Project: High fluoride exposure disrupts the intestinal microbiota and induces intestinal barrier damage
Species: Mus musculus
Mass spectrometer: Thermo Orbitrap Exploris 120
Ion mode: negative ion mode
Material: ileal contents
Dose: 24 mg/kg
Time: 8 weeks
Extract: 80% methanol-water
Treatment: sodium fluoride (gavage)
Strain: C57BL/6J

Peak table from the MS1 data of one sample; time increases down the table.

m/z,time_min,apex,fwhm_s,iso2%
569.0914,3.71,8.4e5,2,-
206.0818,3.71,1.2e6,2,-
511.2835,3.71,9.3e5,4,-
298.0416,3.71,5.6e5,3,-
241.0712,3.71,5.2e5,4,-
525.2697,3.72,1.4e6,3,-
207.0692,3.72,8.4e5,4,-
514.2470,3.72,4.9e5,3,-
692.3317,3.72,6.6e5,4,-
173.0815,3.73,1.5e6,2,-
641.2905,3.73,1.3e6,2,-
399.1650,3.73,1.2e6,4,-
333.6394,3.73,1.1e6,7,-
685.2983,3.73,6.8e5,2,-
933.2071,3.73,6.1e5,1,-
494.0927,3.73,1.1e6,2,-
552.2670,3.73,4.3e5,3,-
467.0741,3.74,2.1e6,2,30
293.1057,3.74,9.0e5,4,-
547.2374,3.74,8.0e5,2,-
269.0455,3.74,7.6e5,3,-
877.1820,3.74,5.9e5,1,-
669.2739,3.74,5.2e5,2,-
404.1740,3.74,4.9e5,3,-
163.0397,3.75,2.5e6,3,-
481.0533,3.75,8.1e5,3,-
405.2112,3.75,6.6e5,2,-
425.2172,3.75,4.7e5,3,-
361.1494,3.75,4.6e5,3,-
379.2114,3.75,3.3e6,2,-
369.1115,3.75,1.9e6,3,-
516.2622,3.75,1.8e6,3,-
231.0770,3.75,1.1e6,2,-
489.1386,3.75,8.8e5,3,-
469.2080,3.75,8.1e5,3,-
877.3397,3.75,8.0e5,2,-
423.1680,3.75,5.8e5,10,-
962.3820,3.75,5.3e5,2,-
439.2693,3.75,4.6e5,3,-
294.6005,3.75,4.5e5,8,-
335.1163,3.75,4.3e5,3,-
417.2114,3.75,4.2e5,3,-
700.3039,3.75,3.4e6,3,-
560.2650,3.75,2.4e6,2,-
242.1392,3.75,1.5e6,4,-
530.2353,3.75,1.3e6,4,-
976.3614,3.75,1.1e6,2,27
75.2563,3.75,7.1e5,3,-
508.0728,3.75,6.0e5,2,-
672.2853,3.75,5.3e5,3,-
531.2284,3.75,5.1e5,2,-
891.1613,3.75,5.0e5,2,-
75.3121,3.75,4.7e5,3,-
231.9312,3.75,4.6e5,23,-
530.1953,3.75,4.4e5,3,-
530.3197,3.76,1.6e6,3,-
472.2539,3.76,7.7e5,2,-
530.3454,3.76,5.0e5,4,-
132.5709,3.76,4.8e5,3,-
75.0086,3.76,1.8e6,25,-
530.2094,3.76,8.8e5,3,-
598.2647,3.76,7.6e5,3,-
519.1136,3.76,7.2e5,3,-
695.2892,3.76,5.3e5,3,-
362.1635,3.76,5.2e5,3,-
413.1444,3.76,4.8e5,3,-
665.2823,3.76,4.7e5,2,-
579.1709,3.77,5.6e5,2,-
565.1911,3.77,4.9e5,2,-
365.1958,3.77,4.9e5,3,-
672.7886,3.77,4.2e5,3,-
669.3038,3.77,2.6e6,2,-
498.2523,3.77,2.1e6,4,-
371.1270,3.77,2.0e6,3,-
305.1057,3.77,1.9e6,4,-
621.2659,3.77,4.9e5,2,-
692.3051,3.78,3.0e6,2,-
385.1856,3.78,2.8e6,2,-
524.2982,3.78,1.2e6,22,-
408.2046,3.78,7.8e5,4,-
662.7980,3.78,6.9e5,7,-
289.0743,3.78,6.9e5,4,-
482.2858,3.78,6.5e5,5,-
473.3221,3.78,6.1e5,5,-
251.0589,3.78,1.4e6,3,-
565.1193,3.78,9.7e5,3,-
450.1973,3.78,9.6e5,2,-
423.1784,3.78,7.6e5,1,-
918.4870,3.78,7.4e5,2,-
381.2273,3.78,4.2e5,3,-
403.1423,3.78,4.2e5,4,-
405.1577,3.79,1.1e6,4,-
347.1339,3.79,5.2e5,2,-
802.4393,3.79,4.6e5,1,-
888.4766,3.79,3.3e6,2,17
245.0926,3.79,1.3e6,2,-
790.3562,3.79,7.1e5,2,-
499.9689,3.79,5.9e5,1,-
548.0422,3.79,5.3e5,2,-
919.9415,3.79,4.3e5,5,-
220.0611,3.80,1.4e6,2,-
662.2954,3.80,1.2e6,5,-
568.2550,3.80,1.1e6,3,-
206.0817,3.80,1.2e6,2,-
125.0683,3.80,1.1e6,3,-
242.1392,3.80,9.4e5,3,-
535.1073,3.80,8.9e5,2,-
927.9374,3.80,7.7e5,2,-
344.6535,3.80,6.5e5,3,-
311.2219,3.80,4.5e5,3,-
560.2647,3.81,1.2e6,3,-
75.1491,3.81,1.1e6,4,-
654.2981,3.81,9.0e5,3,-
381.1911,3.81,6.1e5,2,-
648.1985,3.81,5.4e5,2,-
397.2224,3.81,4.6e5,2,-
523.2544,3.81,4.2e5,3,-
87.0085,3.81,2.0e6,26,-
904.9354,3.81,1.7e6,2,-
547.2759,3.81,1.1e6,4,-
199.8045,3.81,8.9e5,4,-
351.2166,3.81,7.9e5,2,-
388.1788,3.81,7.5e5,3,-
690.3149,3.81,7.5e5,3,-
234.0562,3.81,6.3e5,6,-
646.1964,3.81,5.3e5,3,-
215.0919,3.81,4.4e5,3,-
336.1475,3.82,1.2e6,3,-
418.2253,3.82,4.2e5,3,-
525.2696,3.82,3.0e6,2,-
517.2838,3.82,1.9e6,3,-
389.2171,3.82,1.3e6,2,-
415.1597,3.82,5.7e5,2,-
432.2056,3.82,4.2e5,5,-
546.2728,3.83,2.5e6,14,-
197.8074,3.83,1.9e6,5,-
160.8415,3.83,1.4e6,10,-
162.8386,3.83,1.4e6,9,-
545.2597,3.83,6.5e5,2,-
407.1737,3.83,5.9e5,12,-
164.8357,3.83,5.0e5,9,-
235.0642,3.83,4.3e5,8,-
395.0910,3.83,2.3e6,2,-
195.8104,3.83,1.4e6,4,-
165.0553,3.83,8.6e5,2,-
423.1677,3.83,7.3e5,4,-
376.1424,3.83,6.5e5,5,-
670.3058,3.83,5.7e5,2,-
259.1180,3.83,5.6e5,2,-
289.1650,3.83,4.3e5,1,-
236.0922,3.83,3.7e6,2,-
395.2066,3.83,4.8e5,2,-
380.1738,3.84,3.5e6,3,-
485.1659,3.84,1.3e6,2,-
823.9095,3.84,1.0e6,1,-
466.2911,3.84,5.9e5,2,-
349.2010,3.84,5.2e5,2,-
421.1528,3.84,5.0e5,8,-
327.0866,3.84,4.8e5,2,-
393.0639,3.84,2.3e6,4,-
469.2799,3.84,8.4e5,3,-
287.1493,3.84,8.1e5,2,-
433.1133,3.84,6.3e5,2,-
345.2274,3.84,4.9e5,1,-
359.2064,3.84,4.3e5,5,-
447.0920,3.85,1.7e6,2,-
607.1293,3.85,1.5e6,2,-
918.3929,3.85,1.2e6,1,-
383.1701,3.85,1.0e6,2,-
930.3929,3.85,1.9e6,2,-
349.0012,3.85,1.7e6,8,-
453.0938,3.85,9.5e5,2,-
751.1320,3.85,8.4e5,2,-
692.3315,3.85,6.5e5,3,-
287.6112,3.85,5.0e5,5,-
835.2443,3.85,4.7e5,1,-
513.0693,3.85,4.4e5,3,-
253.0500,3.86,2.1e6,4,-
838.9141,3.86,1.5e6,3,-
335.1162,3.86,5.8e5,6,-
132.5675,3.86,5.0e5,4,-
581.2702,3.86,2.9e6,2,-
132.5709,3.86,1.5e6,3,-
544.2565,3.86,1.1e6,4,-
529.9618,3.86,8.5e5,2,-
409.1057,3.86,7.2e5,4,-
864.2929,3.86,7.1e5,3,-
245.0926,3.86,6.4e5,1,-
541.1121,3.86,5.3e5,6,-
580.2537,3.86,4.8e5,2,-
231.1233,3.87,9.1e5,2,-
439.2693,3.87,6.9e5,4,-
525.3021,3.87,6.8e5,4,-
305.1152,3.87,6.5e5,8,-
132.8215,3.87,5.3e5,3,-
334.1411,3.87,1.3e6,6,-
935.2240,3.87,9.5e5,1,-
530.6024,3.87,8.6e5,3,-
513.2316,3.87,7.1e5,2,-
411.0862,3.87,4.3e5,5,-
851.1116,3.88,2.5e6,2,-
529.0644,3.88,1.9e6,4,-
701.3676,3.88,1.3e6,2,-
303.6059,3.88,6.5e5,1,-
646.3246,3.88,3.8e6,3,10
311.0551,3.88,2.4e6,2,-
553.0744,3.88,2.4e6,3,30
776.1501,3.88,7.6e5,2,-
573.2474,3.88,5.2e5,2,-
241.1075,3.88,5.1e5,3,-
485.2742,3.88,5.1e5,5,-
535.3730,3.89,1.7e6,3,-
335.0227,3.89,1.6e6,6,-
304.6136,3.89,1.5e6,13,-
832.3244,3.89,1.0e6,2,-
598.2653,3.89,7.8e5,5,-
353.0655,3.89,6.9e5,2,-
204.0660,3.89,6.3e5,2,-
677.8024,3.89,4.7e5,3,-
289.1200,3.89,4.6e5,4,-
333.6393,3.89,2.6e6,5,-
373.1855,3.89,1.2e6,2,-
345.2273,3.89,1.0e6,3,-
297.6142,3.89,1.0e6,3,-
419.1908,3.89,7.6e5,2,-
484.2726,3.89,6.6e5,3,-
577.1186,3.89,6.4e5,3,-
555.6682,3.89,6.1e5,2,-
379.2112,3.89,5.6e5,3,-
597.7800,3.89,5.3e5,2,-
348.1477,3.89,5.2e5,2,-
403.1602,3.89,4.4e5,2,-
73.3716,3.90,1.6e6,1,-
515.2684,3.90,1.3e6,1,-
580.0935,3.90,6.9e5,2,-
477.1021,3.90,4.7e5,3,-
467.2634,3.90,4.6e5,2,-
698.3061,3.90,4.0e6,2,-
347.2064,3.90,8.7e5,3,-
73.4833,3.90,5.6e5,2,-
941.4488,3.90,4.4e5,1,-
609.3858,3.91,2.7e6,2,-
721.3078,3.91,9.0e5,2,-
599.3567,3.91,7.6e5,2,-
501.2511,3.91,5.8e5,2,-
558.3105,3.91,5.1e5,2,-
668.2863,3.91,5.0e5,5,-
423.2748,3.91,4.7e5,2,-
539.3206,3.91,4.5e5,2,-
301.1649,3.91,4.4e5,2,-
581.2695,3.91,2.5e6,2,-
469.2637,3.91,1.4e6,2,-
670.3123,3.91,7.4e5,1,-
243.0769,3.91,7.1e5,1,-
494.2878,3.91,6.0e5,1,-
690.3093,3.91,5.5e5,1,-
383.2065,3.91,5.3e5,2,-
119.0346,3.91,4.8e5,3,-
374.1632,3.91,4.2e5,2,-
343.2115,3.92,2.4e6,2,-
381.2271,3.92,7.4e5,2,-
713.3110,3.92,7.0e5,1,-
361.1492,3.92,5.1e5,1,-
503.2309,3.92,4.5e5,5,-
466.2915,3.92,4.2e5,3,-
295.6085,3.92,3.8e6,3,-
533.3580,3.92,3.5e6,1,-
243.1232,3.92,1.8e6,1,-
481.2199,3.92,1.7e6,2,-
480.2953,3.92,1.1e6,1,-
295.5987,3.92,5.3e5,3,-
509.2380,3.92,5.1e5,3,-
215.0014,3.92,4.6e5,1,-
393.1939,3.93,1.7e6,2,-
848.2972,3.94,1.8e6,1,-
938.5649,3.95,2.3e6,3,-
515.2064,3.96,3.1e6,3,-
514.1461,3.96,1.8e6,2,-
558.3097,3.98,3.6e6,1,-
513.9590,3.99,2.8e6,3,-
519.2874,3.99,3.7e6,5,-
128.8228,4.00,3.8e6,7,-
516.3401,4.00,1.6e6,3,-
542.2787,4.01,3.7e6,4,-
128.6971,4.01,1.9e6,3,-
75.1489,4.02,2.5e6,3,-
75.0085,4.03,2.0e6,3,-
532.2802,4.04,3.3e6,2,-
548.2980,4.05,2.2e6,3,-
393.1945,4.06,2.5e6,5,-
864.2901,4.06,2.2e6,2,-
259.0639,4.06,2.1e6,3,-
835.3220,4.06,1.7e6,3,-
862.2770,4.07,3.5e6,3,-
128.3190,4.07,2.7e6,4,-
834.3180,4.09,3.9e6,3,-
323.0386,4.09,2.5e6,8,-
319.1214,4.09,1.6e6,3,-
513.2055,4.09,3.3e6,3,-
275.0950,4.09,2.3e6,3,-
421.2581,4.09,1.4e6,2,-
352.1210,4.10,2.9e6,3,-
512.5572,4.10,2.6e6,4,-
563.3802,4.10,3.6e6,2,-
613.1954,4.10,2.4e6,5,-
572.3265,4.10,2.1e6,3,-
333.0065,4.11,2.3e6,9,-
366.1005,4.11,3.7e6,3,-
514.3224,4.11,3.5e6,3,-
356.1524,4.11,2.6e6,2,-
592.2250,4.12,2.1e6,8,-
448.2355,4.12,9.9e5,2,-
393.0640,4.12,1.5e6,3,-
614.2057,4.13,1.8e6,3,-
512.3743,4.13,9.4e5,2,-
498.2405,4.13,3.1e6,2,-
598.2134,4.13,2.4e6,3,-
179.0556,4.13,9.7e5,4,-
410.1914,4.13,9.1e5,2,-
519.3065,4.14,1.9e6,2,-
416.2097,4.14,1.8e6,2,-
269.0455,4.14,1.1e6,3,-
532.2780,4.14,1.0e6,4,-
434.2203,4.14,8.0e5,3,-
294.6005,4.14,1.5e6,6,-
128.3190,4.14,8.9e5,2,-
341.1052,4.15,2.8e6,5,-
528.2994,4.15,1.4e6,3,-
100.9333,4.15,1.4e6,6,-
288.6188,4.15,1.3e6,6,-
491.2838,4.15,9.7e5,2,-
129.0553,4.15,8.5e5,4,-
590.2445,4.15,1.4e6,3,-
524.2665,4.15,1.1e6,2,-
494.3115,4.16,3.2e6,2,-
524.2979,4.16,1.2e6,3,-
225.0610,4.16,6.1e5,3,-
197.8075,4.16,2.1e6,2,-
101.0242,4.16,7.9e5,3,-
342.1085,4.16,6.4e5,2,-
287.6109,4.17,3.1e6,7,-
677.3360,4.17,9.0e5,2,-
423.6443,4.17,8.6e5,2,-
117.0190,4.17,6.6e5,2,-
544.2566,4.17,2.9e6,2,-
453.2848,4.17,1.4e6,2,-
195.8105,4.17,1.4e6,2,-
461.2475,4.17,1.3e6,1,-
639.2986,4.17,1.0e6,2,-
199.8045,4.17,8.4e5,1,-
104.0619,4.17,7.7e5,2,-
507.7492,4.18,3.0e6,2,-
720.8973,4.18,2.8e6,2,-
500.2664,4.18,2.3e6,1,-
458.2750,4.18,1.1e6,2,-
160.8416,4.18,1.1e6,3,-
162.8387,4.18,9.6e5,2,-
112.9852,4.18,6.4e5,1,-
459.2508,4.18,3.9e6,2,-
583.3112,4.18,1.4e6,2,-
448.2362,4.18,9.7e5,3,-
920.5542,4.19,3.0e6,2,-
663.3377,4.19,2.5e6,2,-
977.5768,4.19,1.6e6,1,-
508.3264,4.19,9.3e5,2,-
690.3157,4.19,9.1e5,1,-
539.2853,4.19,8.2e5,1,-
660.3402,4.19,2.9e6,3,-
557.2959,4.19,2.0e6,3,-
963.5982,4.19,1.8e6,1,-
526.2834,4.19,1.7e6,3,-
588.2290,4.19,1.6e6,2,-
492.2413,4.20,3.5e6,4,-
487.2351,4.20,2.8e6,2,-
979.5919,4.20,2.5e6,2,-
116.9282,4.20,2.0e6,6,-
124.5732,4.20,3.2e6,3,-
526.2466,4.20,2.0e6,1,-
236.0954,4.20,1.7e6,2,-
545.2780,4.21,3.4e6,5,-
75.0085,4.21,1.9e6,8,-
596.2391,4.21,1.9e6,4,-
527.2661,4.21,1.3e6,1,-
531.2983,4.21,3.5e6,2,-
391.1774,4.22,1.7e6,2,-
87.0085,4.23,2.5e6,8,-
485.2217,4.24,2.9e6,3,-
470.2839,4.25,2.4e6,2,-
512.2426,4.25,2.5e6,2,-
514.9831,4.25,2.4e6,4,-
296.1100,4.25,2.2e6,2,-
128.8226,4.26,3.7e6,5,-
128.5686,4.28,3.5e6,7,-
128.8227,4.28,3.3e6,3,-
516.3398,4.28,1.8e6,2,-
465.3047,4.29,2.9e6,3,-
287.6108,4.29,3.0e6,8,-
496.2490,4.30,2.0e6,4,-
937.5525,4.30,2.5e6,4,-
407.1735,4.31,4.0e6,7,-
